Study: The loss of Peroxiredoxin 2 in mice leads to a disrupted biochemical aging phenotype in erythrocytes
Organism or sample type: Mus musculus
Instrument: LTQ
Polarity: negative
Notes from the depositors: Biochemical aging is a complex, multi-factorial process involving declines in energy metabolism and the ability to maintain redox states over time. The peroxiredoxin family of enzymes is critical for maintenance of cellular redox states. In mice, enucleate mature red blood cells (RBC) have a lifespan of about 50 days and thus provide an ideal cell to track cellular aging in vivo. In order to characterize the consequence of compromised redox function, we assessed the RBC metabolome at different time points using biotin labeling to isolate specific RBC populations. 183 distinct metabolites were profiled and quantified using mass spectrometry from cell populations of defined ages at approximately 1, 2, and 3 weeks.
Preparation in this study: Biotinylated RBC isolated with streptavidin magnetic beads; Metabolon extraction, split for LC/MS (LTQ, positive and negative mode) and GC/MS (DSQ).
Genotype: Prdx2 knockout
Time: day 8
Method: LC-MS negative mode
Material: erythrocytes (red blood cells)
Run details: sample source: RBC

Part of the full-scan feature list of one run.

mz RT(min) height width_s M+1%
240.9 0.68 1.9e4 2 -
586.6 0.68 1.9e4 2 -
619.5 0.68 1.8e4 3 -
818.7 0.68 1.8e4 4 -
541.7 0.68 1.7e4 4 -
581.7 0.68 1.7e4 3 -
778.1 0.68 1.7e4 5 -
468.6 0.68 1.7e4 3 -
288.9 0.68 1.7e4 4 -
594.3 0.68 1.7e4 2 -
514.5 0.68 1.7e4 6 -
576.5 0.68 1.6e4 2 -
834.7 0.68 1.6e4 2 -
436.6 0.68 1.6e4 5 -
161.0 0.69 2.5e5 6 -
135.0 0.69 1.9e5 4 9
328.6 0.69 7.5e4 2 22
212.8 0.69 7.4e4 3 -
179.1 0.69 5.8e4 2 -
173.0 0.69 5.3e4 2 -
260.8 0.69 5.1e4 2 -
488.3 0.69 4.9e4 2 -
426.0 0.69 4.3e4 2 -
623.5 0.69 3.3e4 2 -
550.5 0.69 3.0e4 2 -
471.8 0.69 3.0e4 2 -
636.2 0.69 2.8e4 3 -
561.8 0.69 2.8e4 2 -
163.0 0.69 2.8e4 6 -
465.9 0.69 2.7e4 2 -
537.8 0.69 2.7e4 3 -
522.7 0.69 2.7e4 2 -
504.6 0.69 2.6e4 3 -
569.6 0.69 2.5e4 5 -
189.0 0.69 2.5e4 2 -
508.6 0.69 2.4e4 3 -
616.5 0.69 2.4e4 4 -
693.7 0.69 2.3e4 3 -
705.1 0.69 2.3e4 2 -
506.6 0.69 2.3e4 2 -
509.8 0.69 2.2e4 5 -
664.2 0.69 2.2e4 5 -
571.7 0.69 2.2e4 3 -
642.0 0.69 2.2e4 2 -
684.0 0.69 2.1e4 4 -
542.7 0.69 2.1e4 2 -
701.0 0.69 2.1e4 4 -
628.4 0.69 2.1e4 2 46
665.4 0.69 2.1e4 3 -
644.6 0.69 2.0e4 4 -
580.7 0.69 2.0e4 2 -
534.9 0.69 2.0e4 3 -
609.5 0.69 2.0e4 3 -
122.2 0.69 1.9e4 22 -
483.9 0.69 1.9e4 3 -
626.4 0.69 1.9e4 2 -
543.8 0.69 1.8e4 2 -
540.8 0.69 1.8e4 3 -
489.6 0.69 1.8e4 2 -
691.4 0.69 1.7e4 2 -
755.4 0.69 1.7e4 4 -
481.7 0.69 1.7e4 3 -
515.7 0.69 1.6e4 5 -
669.4 0.69 1.6e4 4 -
575.5 0.70 3.3e4 4 56
589.6 0.70 3.0e4 2 -
639.7 0.70 2.8e4 4 62
653.8 0.70 2.8e4 2 -
698.4 0.70 2.6e4 4 -
648.6 0.70 2.5e4 5 -
556.7 0.70 2.4e4 4 -
716.3 0.70 2.4e4 2 -
846.2 0.70 2.4e4 3 -
680.9 0.70 2.3e4 5 66
690.3 0.70 2.3e4 4 -
695.8 0.70 2.2e4 4 40
597.2 0.70 2.1e4 5 -
804.5 0.70 2.1e4 3 -
815.4 0.70 2.1e4 3 -
923.8 0.70 2.1e4 2 -
256.8 0.70 2.0e4 2 -
591.8 0.70 2.0e4 2 -
282.9 0.70 2.0e4 5 -
906.9 0.70 2.0e4 3 -
688.9 0.70 1.9e4 4 -
606.7 0.70 1.9e4 5 -
617.7 0.70 1.8e4 5 -
687.8 0.70 1.8e4 3 -
842.8 0.70 1.8e4 4 -
615.8 0.70 1.8e4 3 -
437.7 0.70 1.8e4 4 -
579.9 0.70 1.7e4 3 -
398.5 0.70 1.7e4 5 -
601.8 0.70 1.7e4 4 -
222.1 0.70 1.3e5 3 16
285.9 0.70 1.0e5 3 -
231.1 0.70 7.1e4 3 -
224.1 0.70 5.5e4 2 24
307.9 0.70 5.4e4 3 -
268.0 0.70 4.1e4 3 -
